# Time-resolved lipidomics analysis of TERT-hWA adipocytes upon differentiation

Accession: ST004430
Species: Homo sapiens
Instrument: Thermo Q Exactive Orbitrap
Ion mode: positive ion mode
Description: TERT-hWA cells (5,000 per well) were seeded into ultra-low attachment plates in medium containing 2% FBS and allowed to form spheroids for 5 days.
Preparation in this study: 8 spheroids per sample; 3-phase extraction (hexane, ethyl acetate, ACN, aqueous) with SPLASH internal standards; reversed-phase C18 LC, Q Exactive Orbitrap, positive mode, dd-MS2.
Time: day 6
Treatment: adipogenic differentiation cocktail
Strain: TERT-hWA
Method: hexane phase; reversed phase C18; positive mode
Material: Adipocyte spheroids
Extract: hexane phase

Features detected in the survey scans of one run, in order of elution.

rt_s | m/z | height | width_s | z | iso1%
84 | 334.2228 | 1.2e5 | 11 | - | -
84 | 280.8381 | 9.9e4 | 286 | - | -
84 | 362.2539 | 5.4e4 | 11 | - | -
84 | 372.7385 | 3.4e4 | 37 | 3 | 48
84 | 342.1702 | 2.4e4 | 11 | - | -
84 | 360.2748 | 1.9e4 | 26 | - | -
84 | 390.3223 | 1.9e4 | 24 | - | -
84 | 306.2282 | 1.5e4 | 32 | - | -
87 | 370.2018 | 1.7e5 | 16 | 1 | 22
87 | 325.1439 | 1.5e5 | 11 | - | -
87 | 282.8351 | 7.2e4 | 233 | - | -
87 | 273.8615 | 5.7e4 | 99 | - | -
87 | 302.1543 | 4.1e4 | 13 | - | -
87 | 287.2006 | 3.8e4 | 19 | - | -
87 | 310.2382 | 3.2e4 | 21 | - | -
87 | 350.7496 | 2.6e4 | 72 | - | -
87 | 286.9492 | 2.5e4 | 89 | - | -
87 | 374.7660 | 2.2e4 | 75 | - | -
87 | 497.4252 | 2.1e4 | 21 | - | -
87 | 271.1697 | 2.0e4 | 24 | - | -
87 | 338.2178 | 2.0e4 | 32 | - | -
87 | 462.1476 | 2.0e4 | 27 | - | -
87 | 334.2592 | 1.8e4 | 16 | - | -
87 | 352.8372 | 1.7e4 | 16 | - | -
89 | 388.2123 | 2.1e5 | 13 | - | -
89 | 378.3008 | 1.4e5 | 8 | - | -
89 | 350.2694 | 1.3e5 | 13 | - | -
89 | 266.2119 | 1.2e5 | 11 | - | -
89 | 308.2224 | 1.0e5 | 8 | - | -
89 | 364.2851 | 9.5e4 | 11 | - | -
89 | 360.1808 | 8.4e4 | 8 | - | -
89 | 343.1546 | 8.3e4 | 11 | - | -
89 | 386.2908 | 6.3e4 | 19 | - | -
89 | 336.2537 | 4.4e4 | 11 | - | -
89 | 337.2368 | 3.7e4 | 24 | - | -
89 | 292.7908 | 3.5e4 | 75 | - | -
89 | 293.2110 | 3.4e4 | 67 | - | -
89 | 422.7698 | 2.6e4 | 150 | - | -
89 | 275.8585 | 2.1e4 | 56 | - | -
89 | 344.7929 | 1.5e4 | 24 | - | -
92 | 337.2012 | 1.5e5 | 11 | - | -
92 | 354.2279 | 1.4e5 | 13 | - | -
92 | 345.1468 | 1.2e5 | 8 | - | -
92 | 325.2013 | 1.0e5 | 13 | - | -
94 | 378.3217 | 7.3e4 | 11 | - | -
94 | 364.8107 | 4.3e4 | 171 | - | -
94 | 348.7525 | 2.9e4 | 78 | - | -
94 | 310.2745 | 2.7e4 | 11 | - | -
94 | 428.3015 | 2.6e4 | 21 | - | -
94 | 307.1903 | 2.3e4 | 26 | - | -
94 | 280.1912 | 1.4e4 | 24 | - | -
97 | 262.8882 | 8.9e4 | 201 | - | -
97 | 368.3164 | 4.1e4 | 24 | - | -
97 | 340.2851 | 4.1e4 | 19 | - | -
97 | 313.2376 | 3.9e4 | 13 | - | -
97 | 352.7843 | 2.0e4 | 61 | - | -
100 | 335.1257 | 1.6e5 | 13 | - | -
100 | 551.3962 | 3.7e4 | 13 | 2 | 77
100 | 286.2743 | 3.7e4 | 43 | - | -
102 | 529.3831 | 8.0e4 | 13 | 2 | 54
102 | 314.3056 | 3.8e4 | 19 | - | -
102 | 412.3065 | 1.6e4 | 13 | - | -
105 | 507.3700 | 1.3e5 | 16 | 2 | 56
105 | 269.2112 | 9.8e4 | 13 | - | -
105 | 289.2165 | 3.9e4 | 24 | - | -
105 | 952.6789 | 2.4e4 | 11 | - | -
105 | 324.8086 | 2.4e4 | 155 | - | -
105 | 426.3071 | 2.2e4 | 11 | - | -
105 | 334.2746 | 2.2e4 | 46 | - | -
105 | 321.2067 | 2.0e4 | 13 | - | -
105 | 328.8202 | 2.0e4 | 62 | - | -
105 | 285.9642 | 1.9e4 | 81 | - | -
108 | 463.3434 | 2.2e5 | 16 | 2 | 46
108 | 485.3568 | 1.8e5 | 13 | 2 | 49
108 | 492.3172 | 1.2e5 | 11 | - | -
108 | 368.2927 | 1.2e5 | 11 | - | -
108 | 464.2862 | 6.6e4 | 16 | - | -
108 | 908.6526 | 6.5e4 | 11 | 1 | 39
108 | 340.2609 | 6.0e4 | 13 | - | -
108 | 332.2587 | 2.6e4 | 13 | - | -
108 | 270.8617 | 2.0e4 | 48 | - | -
108 | 266.8499 | 2.0e4 | 21 | - | -
111 | 317.1153 | 1.6e5 | 11 | - | -
111 | 864.6263 | 1.2e5 | 13 | 1 | 39
111 | 330.2194 | 1.2e5 | 13 | - | -
111 | 352.2486 | 1.0e5 | 11 | - | -
111 | 310.2017 | 8.3e4 | 11 | - | -
111 | 265.1439 | 7.3e4 | 8 | - | -
111 | 306.8520 | 7.3e4 | 284 | - | -
111 | 366.2643 | 6.0e4 | 21 | - | -
111 | 702.5002 | 5.4e4 | 19 | - | -
111 | 380.2800 | 5.3e4 | 16 | - | -
111 | 338.2327 | 5.1e4 | 29 | - | -
111 | 339.2533 | 4.2e4 | 19 | - | -
111 | 352.8245 | 3.5e4 | 142 | - | -
111 | 382.8375 | 3.2e4 | 100 | - | -
111 | 268.8647 | 3.0e4 | 152 | - | -
111 | 354.2641 | 3.0e4 | 38 | - | -
111 | 746.5265 | 2.7e4 | 16 | - | -
111 | 326.8233 | 2.7e4 | 89 | - | -
